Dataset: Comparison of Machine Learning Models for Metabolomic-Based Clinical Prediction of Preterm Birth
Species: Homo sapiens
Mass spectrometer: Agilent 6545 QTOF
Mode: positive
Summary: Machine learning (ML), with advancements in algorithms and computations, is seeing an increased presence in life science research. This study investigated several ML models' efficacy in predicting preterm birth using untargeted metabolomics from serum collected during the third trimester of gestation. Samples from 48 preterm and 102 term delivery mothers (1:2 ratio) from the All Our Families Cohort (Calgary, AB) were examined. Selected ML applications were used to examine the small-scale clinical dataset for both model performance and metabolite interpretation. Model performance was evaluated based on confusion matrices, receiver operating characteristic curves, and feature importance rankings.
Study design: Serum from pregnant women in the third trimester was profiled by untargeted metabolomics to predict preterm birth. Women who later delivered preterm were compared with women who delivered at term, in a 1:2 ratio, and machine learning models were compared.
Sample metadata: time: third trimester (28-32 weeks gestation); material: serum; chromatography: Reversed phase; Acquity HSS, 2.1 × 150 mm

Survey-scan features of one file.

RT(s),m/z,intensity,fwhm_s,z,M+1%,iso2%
358,149.059,1.7e3,3,-,-,-
358,464.190,7.0e2,3,-,-,-
358,105.033,6.1e2,4,-,-,-
358,251.161,8.3e2,3,-,-,-
358,625.375,2.0e3,8,-,-,-
358,152.017,1.5e3,4,-,-,-
358,327.176,8.2e2,4,-,-,-
359,177.090,5.8e2,8,-,-,-
359,195.099,2.4e3,4,-,-,-
359,517.223,7.5e2,5,-,-,-
359,139.111,1.0e3,4,-,-,-
360,157.122,5.4e2,3,-,-,-
360,271.151,2.0e3,6,-,-,-
360,420.263,9.6e2,9,-,-,-
360,243.156,1.8e3,6,-,-,-
360,209.078,1.1e3,5,-,-,-
360,144.138,1.1e3,3,-,-,-
361,346.195,8.9e2,8,-,-,-
361,283.113,5.4e2,9,-,-,-
361,338.192,9.5e2,3,-,-,-
361,595.327,6.7e2,8,-,-,-
361,288.216,1.1e3,3,-,-,-
361,669.400,1.1e3,6,-,-,-
362,295.150,2.8e3,4,1,13,-
362,217.046,6.9e2,2,-,-,-
363,149.023,1.6e3,4,-,-,-
363,464.289,1.2e3,9,-,-,-
363,321.129,7.5e2,4,-,-,-
364,181.122,1.3e3,4,-,-,-
364,142.122,8.4e2,6,-,-,-
364,247.129,6.6e2,5,-,-,-
364,111.080,6.8e2,4,-,-,-
365,261.108,1.6e3,4,-,-,-
365,285.100,1.3e3,3,-,-,-
365,223.094,1.3e3,5,-,-,-
365,368.208,1.2e3,7,2,41,-
366,291.117,3.3e3,4,1,11,-
366,163.567,2.7e3,4,2,15,-
366,313.161,1.4e3,8,-,-,-
366,561.250,7.2e2,3,-,-,-
366,235.093,5.4e2,6,-,-,-
366,713.427,5.4e2,7,-,-,-
366,235.130,2.3e3,6,-,-,-
366,143.054,1.5e3,4,-,-,-
366,215.058,5.5e2,3,-,-,-
366,247.153,2.3e3,4,-,-,-
366,317.192,9.8e2,3,-,-,-
367,251.124,2.6e3,4,-,-,-
367,236.126,2.4e3,3,-,-,-
367,369.150,6.5e2,5,-,-,-
367,172.133,1.4e3,3,-,-,-
367,319.114,8.3e2,9,-,-,-
367,257.135,6.7e2,8,-,-,-
367,253.104,6.5e2,6,-,-,-
367,157.084,1.2e3,5,-,-,-
367,289.140,5.1e2,8,-,-,-
368,390.221,9.9e2,7,-,-,-
368,192.100,6.6e2,4,-,-,-
368,287.145,5.5e2,5,-,-,-
368,253.140,2.7e3,8,-,-,-
368,271.149,1.6e3,3,-,-,-
368,277.104,6.8e2,5,-,-,-
369,178.086,1.0e3,3,-,-,-
369,231.060,5.8e2,4,-,-,-
369,433.239,8.4e2,6,-,-,-
369,339.176,7.7e2,8,-,-,-
369,287.181,6.8e2,8,-,-,-
369,141.554,6.1e2,3,-,-,-
369,185.116,6.0e2,4,-,-,-
370,225.109,2.8e3,4,-,-,-
370,164.107,5.7e2,4,-,-,-
370,552.342,1.3e3,9,-,-,-
370,412.234,8.6e2,8,-,-,-
370,301.161,6.4e2,9,-,-,-
372,347.159,2.3e3,3,1,22,-
372,125.096,9.9e2,4,-,-,-
372,208.094,9.8e2,4,-,-,-
372,134.546,5.2e2,3,-,-,-
372,375.197,5.1e2,6,-,-,-
372,303.119,3.2e3,4,1,12,-
372,211.093,1.5e3,4,-,-,-
373,277.140,1.9e3,32,1,16,-
374,265.140,1.6e3,10,-,-,-
374,361.218,7.0e2,4,-,-,-
374,158.003,5.5e2,35,-,-,-
374,209.078,1.0e3,4,-,-,-
374,477.265,8.3e2,10,-,-,-
374,236.128,1.0e3,4,-,-,-
374,302.231,7.2e2,3,-,-,-
375,434.247,6.4e2,8,-,-,-
375,200.165,5.2e2,5,-,-,-
375,596.367,1.1e3,9,-,-,-
375,265.190,5.2e2,4,-,-,-
376,237.109,3.8e3,4,1,17,-
376,305.134,8.9e2,8,-,-,-
376,241.141,5.1e2,14,-,-,-
376,231.098,1.2e3,7,-,-,-
377,180.048,8.4e2,4,-,-,-
377,205.083,1.4e3,4,-,-,-
377,281.171,6.3e2,5,-,-,-
378,521.291,8.8e2,9,-,-,-
378,355.171,7.4e2,5,-,-,-
378,127.538,5.2e2,4,-,-,-
378,264.156,5.4e2,3,-,-,-
379,639.390,3.0e3,8,1,33,8
379,105.033,7.9e2,4,-,-,-
379,303.119,2.3e3,4,1,19,-
379,227.127,1.2e3,5,-,-,-
379,289.102,6.9e2,7,-,-,-
379,255.120,3.7e3,4,1,13,-
379,149.060,5.6e2,5,-,-,-
379,275.124,5.1e2,18,-,-,-
380,242.175,1.9e3,3,1,14,-
380,285.166,7.4e2,4,-,-,-
380,179.104,5.8e2,4,-,-,-
380,223.093,2.1e3,5,-,-,-
380,565.317,8.7e2,9,-,-,-
380,247.093,6.3e2,4,-,-,-
380,126.549,5.1e2,3,-,-,-
380,326.981,5.8e2,3,-,-,-
380,341.156,5.6e2,7,-,-,-
381,261.109,2.7e3,6,1,15,-
381,499.249,1.5e3,4,1,28,-
381,239.088,1.0e3,4,-,-,-
381,247.130,9.3e2,5,-,-,-
381,684.419,5.1e2,8,-,-,-
381,235.130,2.2e3,8,-,-,-
381,339.176,8.3e2,4,-,-,-
381,323.145,7.0e2,15,-,-,-
381,363.215,1.7e3,3,1,27,-
382,353.203,1.5e3,8,2,34,-
382,683.416,1.6e3,8,-,-,-
383,222.146,2.7e3,9,1,14,-
383,209.114,2.2e3,13,1,14,-
383,252.156,1.6e3,3,-,-,-
383,299.145,8.9e2,5,-,-,-
384,235.094,3.5e3,4,1,13,-
384,279.156,2.4e3,11,1,19,-
384,609.343,6.6e2,9,-,-,-
385,375.216,1.7e3,8,2,35,-
385,351.176,6.5e2,5,-,-,-
385,727.443,8.1e2,8,-,-,-
386,285.130,2.4e3,3,1,11,-
386,202.082,8.7e2,3,-,-,-
386,155.038,8.7e2,4,-,-,-
386,196.064,7.0e2,4,-,-,-
386,229.038,5.5e2,5,-,-,-
386,217.082,5.3e2,8,-,-,-
386,252.122,2.9e3,3,-,-,-
386,222.111,7.1e2,3,-,-,-
386,257.034,5.5e2,4,-,-,-
386,121.089,7.2e2,3,-,-,-
387,122.096,2.7e3,4,-,-,-
387,389.249,3.2e3,6,1,17,-
387,243.156,2.6e3,5,-,-,-
387,397.731,6.8e2,9,-,-,-
387,369.149,5.5e2,5,-,-,-
388,249.109,2.2e3,4,-,-,-
388,653.369,6.9e2,8,-,-,-
388,135.100,5.3e2,3,-,-,-
388,250.141,8.6e2,4,-,-,-
389,195.099,9.0e2,5,-,-,-
389,397.229,1.8e3,8,-,-,-
389,309.129,7.9e2,8,-,-,-
389,341.192,6.1e2,4,-,-,-
389,340.208,5.5e2,3,-,-,-
389,192.107,1.4e3,14,-,-,-
390,367.135,2.7e3,3,1,19,-
390,433.275,1.6e3,8,1,26,-
390,419.242,1.4e3,8,2,41,-
390,268.224,7.5e2,4,-,-,-
390,241.104,6.1e2,5,-,-,-
391,151.111,6.3e2,15,-,-,-
391,339.176,2.3e3,4,-,-,-
391,238.177,2.1e3,3,-,-,-
391,214.143,1.1e3,3,-,-,-
391,441.255,1.0e3,9,-,-,-
391,382.205,6.8e2,8,-,-,-
392,477.302,3.1e3,9,1,23,-
393,219.174,8.4e2,6,-,-,-
393,323.182,9.6e2,5,-,-,-
394,291.119,9.7e2,5,-,-,-
394,463.268,9.3e2,7,-,-,-
394,263.088,7.7e2,4,-,-,-
394,178.099,1.8e3,3,1,19,-
394,297.130,1.4e3,6,-,-,-
394,219.098,6.8e2,6,-,-,-
395,522.331,8.7e2,9,-,-,-
395,237.145,3.7e3,6,1,16,-
395,227.104,2.5e3,3,1,14,-
396,253.141,2.9e3,6,1,16,-
396,267.120,2.1e3,6,1,17,-
396,347.158,7.4e2,4,-,-,-
396,404.218,5.1e2,10,-,-,-
396,521.327,3.7e3,9,-,-,-
396,122.096,2.3e3,5,-,-,-
396,426.231,5.2e2,7,-,-,-
397,263.124,1.8e3,7,-,-,-
397,311.109,5.9e2,4,-,-,-
397,206.117,5.2e2,3,-,-,-
397,160.111,5.2e2,3,-,-,-
397,261.169,1.3e3,3,-,-,-
397,243.158,1.3e3,4,-,-,-
397,170.575,9.8e2,3,-,-,-
397,171.138,6.9e2,4,-,-,-
398,285.165,1.0e3,4,-,-,-
398,287.182,1.3e3,9,-,-,-
398,305.134,1.1e3,7,-,-,-
398,485.281,7.2e2,7,-,-,-
398,273.109,6.2e2,5,-,-,-
398,214.143,1.4e3,4,-,-,-
398,123.091,5.2e2,49,-,-,-
399,331.207,2.3e3,6,-,-,-
399,609.380,3.9e3,8,1,27,-
399,285.129,1.5e3,4,-,-,-
399,352.171,5.3e2,4,-,-,-
400,369.141,8.7e2,4,-,-,-
400,231.098,6.9e2,4,-,-,-
400,241.177,1.2e3,3,-,-,-
401,311.145,9.1e2,7,-,-,-
402,355.135,1.4e3,3,-,-,-
402,653.406,3.4e3,9,1,29,-
402,257.135,5.9e2,6,-,-,-
402,170.154,3.0e3,3,-,-,-
402,313.161,1.2e3,6,-,-,-
402,331.150,7.3e2,4,-,-,-
403,698.435,6.0e2,9,-,-,-
403,375.233,1.7e3,7,1,23,-
403,271.114,1.1e3,6,-,-,-
403,360.712,7.4e2,8,-,-,-
404,228.232,9.0e2,4,-,-,-
404,697.432,2.0e3,8,-,-,-
404,394.205,5.3e2,3,-,-,-
405,347.158,7.5e2,4,-,-,-
405,360.210,1.7e3,10,-,-,-
406,208.133,2.9e3,3,-,-,-
406,301.161,8.4e2,7,-,-,-
406,269.171,6.2e2,5,-,-,-
406,382.223,2.4e3,10,2,46,-
406,741.458,1.0e3,8,1,40,-
406,579.332,5.3e2,10,-,-,-
406,96.960,6.4e2,86,-,-,-
407,261.109,2.6e3,4,1,15,-
407,297.130,2.5e3,4,1,15,-
407,237.145,2.4e3,4,1,17,-
407,238.113,5.2e2,8,-,-,-
407,419.259,1.1e3,7,-,-,-
408,158.153,7.0e2,4,-,-,-
408,404.738,1.0e3,10,-,-,-
408,334.236,8.1e2,3,-,-,-
408,112.059,7.2e2,4,-,-,-
408,123.080,1.5e3,13,-,-,-
408,329.191,9.1e2,7,-,-,-
409,183.101,1.8e3,14,-,-,-
409,623.358,5.7e2,11,-,-,-
409,404.237,2.3e3,9,-,-,-
409,426.751,9.8e2,9,-,-,-
409,785.484,5.1e2,10,-,-,-
409,323.181,1.2e3,6,-,-,-
409,277.104,1.1e3,3,-,-,-
409,205.083,9.5e2,16,-,-,-
409,443.187,8.9e2,4,-,-,-
410,231.098,1.6e3,4,-,-,-
410,126.548,1.1e3,4,-,-,-
410,217.081,9.8e2,4,-,-,-
410,426.250,2.2e3,8,1,16,-
410,213.111,7.6e2,5,-,-,-
410,406.218,1.0e3,9,-,-,-
410,205.120,8.1e2,8,-,-,-
410,345.187,7.3e2,5,-,-,-
410,234.110,7.2e2,4,-,-,-
410,212.127,5.2e2,4,-,-,-
411,292.189,9.2e2,5,-,-,-
411,244.226,6.4e2,3,-,-,-
411,155.106,5.9e2,4,-,-,-
411,230.247,5.5e2,3,-,-,-
411,164.077,6.0e2,3,-,-,-
411,448.263,1.8e3,9,-,-,-
411,463.285,5.8e2,6,-,-,-
411,177.089,5.4e2,6,-,-,-
412,271.189,6.7e2,4,-,-,-
412,211.596,6.0e2,5,-,-,-
412,219.174,5.9e2,4,-,-,-
412,448.764,8.3e2,10,-,-,-
413,283.114,5.5e2,5,-,-,-
413,373.218,5.4e2,7,-,-,-
413,389.213,1.1e3,7,-,-,-
413,347.158,7.0e2,4,-,-,-
414,369.141,3.1e3,4,1,17,-
414,470.276,1.3e3,8,2,52,-
414,337.123,5.4e2,4,-,-,-
414,242.175,2.7e3,3,1,14,-
414,367.201,5.6e2,8,-,-,-
414,263.161,9.8e2,7,-,-,-
414,473.233,6.2e2,4,-,-,-
414,262.141,5.7e2,3,-,-,-
415,487.213,1.6e3,3,1,27,-
415,601.244,8.2e2,4,-,-,-
415,301.197,1.3e3,6,-,-,-
415,492.289,1.1e3,9,2,48,-
415,195.137,2.1e3,6,1,13,-
415,112.036,7.7e2,4,-,-,-
415,219.097,7.1e2,6,-,-,-
415,323.145,6.6e2,13,-,-,-
416,132.549,1.7e3,4,-,-,-
416,157.122,1.6e3,4,-,-,-
416,230.174,1.2e3,5,-,-,-
416,142.056,1.0e3,3,-,-,-
416,153.090,9.6e2,4,-,-,-
416,287.080,8.3e2,4,-,-,-
416,411.227,6.9e2,11,-,-,-
416,202.120,6.8e2,4,-,-,-
416,449.210,2.3e3,3,1,21,-
416,222.101,1.9e3,3,2,25,-
416,125.096,1.7e3,4,-,-,-
416,203.127,1.0e3,3,-,-,-
416,271.151,9.6e2,4,-,-,-
416,180.137,5.4e2,4,-,-,-
416,244.190,2.0e3,3,1,17,-
416,209.117,1.8e3,4,-,-,-
416,282.100,1.0e3,4,-,-,-
416,302.043,8.2e2,3,-,-,-
416,107.085,7.5e2,4,-,-,-
416,326.050,5.7e2,4,-,-,-
416,135.080,9.5e2,4,-,-,-
416,514.301,7.5e2,9,-,-,-
416,536.315,6.7e2,8,-,-,-
417,226.180,2.5e3,3,1,17,-
417,439.192,6.8e2,4,-,-,-
417,241.119,2.5e3,4,1,19,-
417,223.094,1.7e3,4,1,16,-
417,291.155,1.1e3,5,-,-,-
417,217.047,7.8e2,4,-,-,-
417,433.239,7.2e2,9,-,-,-
417,252.161,5.9e2,7,-,-,-
418,158.153,1.0e3,3,-,-,-
418,645.270,6.1e2,4,-,-,-
418,279.038,2.0e3,3,-,-,-
418,251.161,2.0e3,12,-,-,-
418,423.197,1.6e3,4,1,23,-
418,163.038,1.1e3,4,-,-,-
419,355.207,6.7e2,3,-,-,-
419,193.120,2.7e3,7,-,-,-
419,273.109,5.8e2,5,-,-,-
420,316.247,1.8e3,4,1,17,-
420,455.252,5.4e2,9,-,-,-
420,263.134,1.5e3,4,-,-,-
420,337.161,2.6e3,4,-,-,-
421,169.086,1.8e3,8,-,-,-
421,265.104,1.6e3,4,-,-,-
421,123.091,5.7e2,14,-,-,-
421,283.151,1.3e3,5,-,-,-
421,209.151,6.3e2,6,-,-,-
421,167.106,5.8e2,7,-,-,-
421,123.117,5.4e2,6,-,-,-
422,128.951,1.3e3,90,-,-,-
422,265.177,6.4e2,4,-,-,-
422,207.098,6.2e2,5,-,-,-
423,186.148,2.8e3,3,-,-,-
423,265.140,1.7e3,12,-,-,-
423,142.976,1.0e3,49,-,-,-
423,173.165,8.9e2,3,-,-,-
423,121.101,6.5e2,7,-,-,-
423,483.255,1.2e3,4,-,-,-
423,535.343,1.4e3,10,-,-,-
423,337.197,1.1e3,4,-,-,-
423,241.140,7.1e2,5,-,-,-
424,579.369,1.9e3,9,-,-,-
424,447.291,1.1e3,7,-,-,-
424,491.317,8.5e2,8,-,-,-
424,211.132,5.3e2,12,-,-,-
424,236.161,1.7e3,8,-,-,-
424,119.086,6.5e2,3,-,-,-
425,292.151,1.6e3,4,-,-,-
425,189.022,1.2e3,4,-,-,-
425,151.075,6.2e2,4,-,-,-
425,236.065,5.7e2,4,-,-,-
425,245.114,5.5e2,5,-,-,-
425,133.065,1.1e3,4,-,-,-
425,421.181,8.1e2,3,-,-,-
425,291.018,6.7e2,4,-,-,-
425,331.150,6.7e2,5,-,-,-
425,276.053,6.2e2,3,-,-,-
425,269.171,5.6e2,5,-,-,-
425,230.048,1.0e3,4,-,-,-
425,223.130,8.9e2,4,-,-,-
425,235.027,8.7e2,3,-,-,-
426,580.372,5.5e2,10,-,-,-
426,291.119,2.7e3,4,1,17,-
426,221.114,1.6e3,5,-,-,-
426,623.396,2.4e3,10,1,28,-
426,315.176,1.7e3,4,-,-,-
426,285.129,1.1e3,5,-,-,-
427,153.127,1.0e3,3,-,-,-
427,171.138,7.7e2,3,-,-,-
428,667.422,2.6e3,9,1,29,-
428,367.218,1.8e3,10,-,-,-
428,711.447,1.6e3,10,1,37,-
428,327.176,6.3e2,5,-,-,-
428,755.473,1.0e3,9,-,-,-
